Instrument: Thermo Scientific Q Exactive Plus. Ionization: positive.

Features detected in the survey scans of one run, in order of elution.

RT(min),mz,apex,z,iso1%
10.28,472.0413,2.3e6,2,47
10.28,629.0523,2.2e6,3,84
10.28,634.7277,2.2e6,3,91
10.28,480.8052,2.2e6,-,-
10.28,480.5543,2.1e6,2,63
10.28,467.7846,2.0e6,2,42
10.28,476.2978,2.0e6,2,48
10.28,476.5487,2.0e6,-,-
10.28,468.0354,1.9e6,-,-
10.28,623.3768,1.7e6,3,90
10.28,605.6961,1.7e6,3,85
10.28,485.5631,1.6e6,-,-
10.28,488.6400,1.1e6,3,50
10.28,416.2198,1.1e6,2,39
10.28,600.0205,5.9e5,3,87
10.28,951.5879,5.8e5,2,82
10.28,462.2858,5.2e5,-,-
10.28,468.5370,4.9e5,-,-
10.28,482.6302,4.7e5,3,79
10.30,472.2923,2.0e6,1,41
10.30,374.1805,8.6e5,1,20
10.30,331.1899,6.0e5,-,-
10.30,660.3214,5.4e5,1,30
10.30,349.2005,5.1e5,-,-
10.30,594.3450,5.0e5,3,94
10.30,472.7935,4.7e5,-,-
10.31,595.6802,5.3e5,3,79
10.32,630.3875,4.1e6,3,89
10.32,477.3002,1.8e6,2,59
10.32,624.7123,1.7e6,3,72
10.32,477.5502,1.6e6,-,-
10.32,619.0366,1.3e6,3,108
10.32,613.3613,1.1e6,3,87
10.32,468.7863,7.9e5,2,55
10.32,473.0429,7.6e5,2,55
10.32,469.0371,7.4e5,1,43
10.32,460.2727,7.0e5,2,36
10.32,464.5295,6.9e5,2,57
10.32,460.5236,5.3e5,-,-
10.32,478.2892,5.0e5,3,71
